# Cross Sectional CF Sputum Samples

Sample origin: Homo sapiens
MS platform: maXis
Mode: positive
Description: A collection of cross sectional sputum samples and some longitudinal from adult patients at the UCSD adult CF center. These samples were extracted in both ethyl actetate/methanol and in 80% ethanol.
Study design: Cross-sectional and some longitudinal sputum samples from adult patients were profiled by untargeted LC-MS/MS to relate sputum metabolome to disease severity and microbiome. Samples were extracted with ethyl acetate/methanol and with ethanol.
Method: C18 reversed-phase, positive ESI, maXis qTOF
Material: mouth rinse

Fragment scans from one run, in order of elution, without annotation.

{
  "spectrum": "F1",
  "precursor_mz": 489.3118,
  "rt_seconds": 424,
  "moz": [489.311,487.317,486.512,427.303,381.938,379.215,378.189,377.182,352.970,329.236,324.148,306.328,302.267,279.197,270.300,267.087,265.053,255.150,247.044,231.767,212.838,180.025,157.075,150.975,123.079,116.986,90.944,90.026],
  "height": [0.91,0.13,0.23,0.08,0.10,0.09,0.12,1.00,0.09,0.08,0.12,0.09,0.10,0.08,0.08,0.08,0.27,0.09,0.09,0.08,0.11,0.08,0.09,0.09,0.08,0.10,0.09,0.10]
}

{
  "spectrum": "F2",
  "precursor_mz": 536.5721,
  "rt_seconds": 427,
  "moz": [536.574,534.555,520.575,509.568,501.006,492.540,473.287,471.904,439.083,299.291,286.288,285.280,284.317,284.281,283.265,282.262,281.282,262.091,236.110,234.098,220.076,199.124,194.076,190.100,95.055,88.041,87.007,85.066],
  "height": [1.00,0.03,0.06,0.03,0.03,0.02,0.03,0.02,0.02,0.05,0.03,0.04,0.02,0.12,0.06,0.17,0.04,0.03,0.03,0.03,0.03,0.02,0.02,0.03,0.03,0.03,0.03,0.03]
}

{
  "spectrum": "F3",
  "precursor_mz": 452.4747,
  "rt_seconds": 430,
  "moz": [452.475,449.360,408.446,368.381,345.296,338.315,305.299,284.286,284.169,257.247,256.251,250.066,249.127,248.722,229.216,228.211,200.179,192.089,190.012,184.867,177.097,158.940,143.969,138.104,130.092,119.062,102.058,90.936],
  "height": [1.00,0.04,0.04,0.04,0.04,0.04,0.05,0.04,0.04,0.04,0.06,0.04,0.04,0.06,0.04,0.14,0.20,0.04,0.04,0.04,0.04,0.05,0.04,0.05,0.04,0.05,0.04,0.04]
}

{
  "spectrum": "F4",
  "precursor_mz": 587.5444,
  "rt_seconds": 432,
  "moz": [587.545,585.526,585.406,528.689,520.331,495.560,478.273,440.000,360.125,340.690,336.954,328.249,298.301,267.103,254.060,253.087,253.052,235.042,209.085,209.056,195.095,190.099,184.856,181.026,164.054,107.048,100.042,83.020],
  "height": [1.00,0.13,0.18,0.12,0.12,0.12,0.15,0.12,0.12,0.13,0.15,0.12,0.11,0.13,0.15,0.12,0.28,0.20,0.15,0.24,0.15,0.11,0.12,0.47,0.12,0.11,0.13,0.14]
}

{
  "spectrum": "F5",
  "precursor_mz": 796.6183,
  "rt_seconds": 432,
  "moz": [796.615,794.598,792.512,739.547,738.549,737.541,736.535,735.515,663.444,658.428,611.529,605.541,592.570,591.564,515.404,459.239,339.281,194.980,184.051,177.137,176.976,146.956,145.054,141.137,135.062,127.100,124.968,86.057],
  "height": [0.17,0.19,0.04,0.06,0.04,0.13,0.11,0.07,0.04,0.04,0.05,0.06,0.04,0.07,0.04,0.05,0.11,0.18,1.00,0.04,0.04,0.12,0.04,0.04,0.04,0.04,0.04,0.08]
}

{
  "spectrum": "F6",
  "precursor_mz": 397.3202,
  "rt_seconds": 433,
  "moz": [397.320,395.357,331.180,326.328,290.732,284.280,268.112,265.064,264.944,238.029,237.207,233.134,229.175,228.255,222.091,217.071,210.069,199.088,196.064,191.085,190.083,186.124,184.864,150.010,140.054,124.053,109.064,102.023],
  "height": [1.00,0.37,0.31,0.18,0.26,0.20,0.18,0.17,0.22,0.32,0.30,0.22,0.29,0.28,0.32,0.23,0.25,0.19,0.25,0.26,0.33,0.36,0.24,0.19,0.33,0.28,0.33,0.28]
}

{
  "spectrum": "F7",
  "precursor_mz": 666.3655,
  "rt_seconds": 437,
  "moz": [664.457,663.448,645.290,623.310,622.309,621.304,608.393,607.397,566.252,565.244,553.336,552.320,551.322,510.183,509.181,496.261,495.258,453.118,439.198,433.143,335.163,311.114,279.097,271.188,223.033,215.126,193.022,126.035],
  "height": [0.16,0.16,0.20,0.13,0.45,1.00,0.18,0.24,0.13,0.42,0.13,0.46,0.57,0.26,0.63,0.41,0.28,0.12,0.20,0.19,0.29,0.12,0.26,0.25,0.12,0.12,0.18,0.19]
}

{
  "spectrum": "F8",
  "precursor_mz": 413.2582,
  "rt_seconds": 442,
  "moz": [413.257,393.355,392.382,371.144,367.408,342.159,319.133,314.186,304.137,302.131,301.126,295.247,249.284,242.265,188.993,184.872,175.076,170.979,164.125,137.061,126.023,124.053,121.055,117.067,111.045,109.066,88.071,81.030],
  "height": [0.82,0.07,0.06,0.06,0.06,0.08,0.06,0.07,0.07,0.27,1.00,0.06,0.06,0.07,0.66,0.09,0.08,0.12,0.07,0.07,0.07,0.07,0.07,0.07,0.06,0.08,0.09,0.08]
}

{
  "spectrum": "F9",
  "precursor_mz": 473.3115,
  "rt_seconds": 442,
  "moz": [418.251,417.737,417.247,365.177,363.186,362.185,361.181,307.114,306.117,305.116,250.053,249.049,230.093,229.077,200.056,199.245,173.046,173.011,172.044,171.040,155.046,154.027,153.028,147.091,135.016,125.029,96.993,84.040],
  "height": [0.09,0.03,0.13,0.05,0.06,0.38,1.00,0.03,0.18,0.73,0.18,0.47,0.03,0.04,0.03,0.03,0.03,0.05,0.05,0.15,0.03,0.03,0.15,0.04,0.03,0.10,0.09,0.03]
}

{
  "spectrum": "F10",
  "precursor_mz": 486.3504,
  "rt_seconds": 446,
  "moz": [486.352,417.244,399.225,395.437,376.216,375.223,374.275,374.221,366.039,361.187,333.678,323.248,319.705,305.118,263.089,262.088,246.056,244.078,201.147,196.109,195.097,194.151,177.087,169.122,165.811,148.085,111.081,87.937],
  "height": [1.00,0.04,0.03,0.03,0.04,0.10,0.06,0.53,0.03,0.05,0.03,0.03,0.03,0.05,0.05,0.12,0.03,0.05,0.03,0.03,0.03,0.03,0.03,0.03,0.03,0.04,0.03,0.03]
}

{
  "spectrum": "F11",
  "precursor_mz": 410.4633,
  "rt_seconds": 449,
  "moz": [410.463,408.847,408.236,369.324,344.178,302.130,301.121,277.132,271.145,246.227,243.930,242.268,219.118,216.898,214.236,212.065,195.102,186.159,184.862,184.049,182.872,160.128,156.152,138.104,137.101,135.053,107.015,96.045],
  "height": [1.00,0.03,0.03,0.04,0.04,0.03,0.06,0.04,0.04,0.03,0.03,0.03,0.04,0.04,0.07,0.03,0.04,0.03,0.04,0.04,0.04,0.04,0.04,0.03,0.03,0.04,0.03,0.03]
}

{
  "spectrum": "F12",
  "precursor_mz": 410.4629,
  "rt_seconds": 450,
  "moz": [410.463,392.390,392.354,391.351,348.150,339.821,315.258,301.087,297.222,296.978,282.229,265.255,256.253,242.264,242.206,227.139,214.230,213.068,206.865,201.096,186.199,184.859,124.908,113.043,109.066,85.062,81.890,70.903],
  "height": [1.00,0.02,0.03,0.03,0.03,0.02,0.02,0.03,0.03,0.03,0.03,0.03,0.03,0.06,0.02,0.03,0.04,0.03,0.03,0.03,0.07,0.02,0.02,0.04,0.03,0.03,0.03,0.03]
}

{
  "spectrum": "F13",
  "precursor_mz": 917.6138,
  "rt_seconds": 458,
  "moz": [732.411,731.418,694.361,693.368,675.363,663.453,639.419,638.304,637.307,619.284,581.232,529.298,528.298,527.299,501.718,494.796,472.239,471.235,433.173,416.171,415.172,410.456,378.891,294.169,271.099,226.930,145.059,133.052],
  "height": [0.16,0.18,0.14,0.13,0.21,0.13,0.18,0.25,0.30,0.18,0.24,0.18,0.31,1.00,0.14,0.13,0.23,0.68,0.15,0.24,0.38,0.14,0.13,0.13,0.13,0.12,0.13,0.21]
}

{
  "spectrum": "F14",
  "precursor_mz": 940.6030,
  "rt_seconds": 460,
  "moz": [940.599,873.670,797.619,796.615,651.439,641.430,638.291,634.707,605.571,604.290,601.520,599.793,529.289,527.284,472.232,416.163,415.172,341.903,337.255,296.058,294.923,283.010,270.958,235.066,226.932,184.049,175.108,158.943],
  "height": [1.00,0.20,0.13,0.13,0.14,0.16,0.14,0.14,0.12,0.12,0.14,0.15,0.16,0.15,0.14,0.12,0.12,0.12,0.12,0.16,0.12,0.20,0.12,0.13,0.17,0.12,0.13,0.13]
}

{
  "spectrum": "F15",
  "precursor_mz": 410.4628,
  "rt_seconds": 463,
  "moz": [410.464,390.808,353.112,352.115,340.085,310.108,302.115,301.131,264.257,262.233,254.890,228.925,202.876,186.194,185.863,185.061,184.073,184.052,158.947,158.166,153.959,148.935,128.953,124.058,117.932,115.934,112.916,80.908],
  "height": [1.00,0.08,0.08,0.09,0.07,0.07,0.07,0.08,0.11,0.06,0.11,0.08,0.07,0.10,0.09,0.08,0.08,0.17,0.08,0.09,0.08,0.08,0.07,0.07,0.10,0.08,0.11,0.10]
}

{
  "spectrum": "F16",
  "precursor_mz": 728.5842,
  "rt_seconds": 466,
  "moz": [728.581,684.238,591.567,589.546,459.284,385.364,377.296,341.417,340.279,339.338,339.276,330.276,311.242,297.300,294.303,247.241,222.064,221.126,184.048,177.090,149.107,135.087,133.058,123.087,121.066,109.068,95.048,81.030],
  "height": [0.11,0.12,0.14,0.26,0.11,0.17,0.23,0.10,0.47,0.11,1.00,0.11,0.13,0.11,0.13,0.10,0.16,0.12,0.16,0.16,0.28,0.11,0.14,0.14,0.11,0.11,0.12,0.22]
}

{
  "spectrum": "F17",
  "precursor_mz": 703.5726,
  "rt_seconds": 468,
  "moz": [701.403,694.754,672.674,658.912,598.074,548.950,514.465,446.054,442.756,421.887,351.783,340.279,339.280,331.002,298.855,283.258,282.262,267.243,247.235,242.092,216.910,190.898,186.053,184.050,134.972,124.970,98.966,64.989],
  "height": [0.11,0.09,0.11,0.08,0.09,0.14,0.16,0.12,0.12,0.09,0.10,0.09,0.12,0.13,0.12,0.10,0.17,0.10,0.08,0.09,0.10,0.08,0.11,1.00,0.13,0.22,0.15,0.13]
}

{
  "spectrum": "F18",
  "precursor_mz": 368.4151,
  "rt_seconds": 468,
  "moz": [368.413,339.238,331.726,327.363,292.086,278.982,245.058,213.161,191.156,161.110,125.005,124.934,99.006,80.906],
  "height": [1.00,0.09,0.09,0.10,0.13,0.09,0.09,0.11,0.09,0.12,0.19,0.13,0.16,0.08]
}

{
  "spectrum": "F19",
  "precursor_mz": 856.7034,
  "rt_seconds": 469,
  "moz": [854.695,852.678,789.816,787.540,787.471,743.752,737.515,594.593,583.886,578.312,563.866,523.454,496.786,447.895,372.920,367.134,301.918,257.943,226.926,200.924,186.052,185.052,184.050,153.049,151.000,140.040,132.962,104.073],
  "height": [0.10,0.12,0.08,0.07,0.09,0.08,0.07,0.07,0.07,0.12,0.07,0.08,0.08,0.09,0.07,0.07,0.08,0.08,0.07,0.07,0.08,0.14,1.00,0.07,0.10,0.08,0.09,0.07]
}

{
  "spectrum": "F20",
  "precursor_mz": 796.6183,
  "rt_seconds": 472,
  "moz": [796.626,737.533,654.668,638.734,638.644,628.930,622.619,615.236,608.558,607.617,607.570,606.552,605.543,574.838,562.616,559.142,441.314,341.299,339.275,332.183,280.245,194.984,185.051,184.049,161.030,146.952,135.087,86.059],
  "height": [0.11,0.09,0.08,0.07,0.07,0.07,0.07,0.08,0.08,0.09,0.08,0.14,0.10,0.09,0.07,0.07,0.10,0.09,0.09,0.07,0.07,0.10,0.09,1.00,0.08,0.07,0.07,0.11]
}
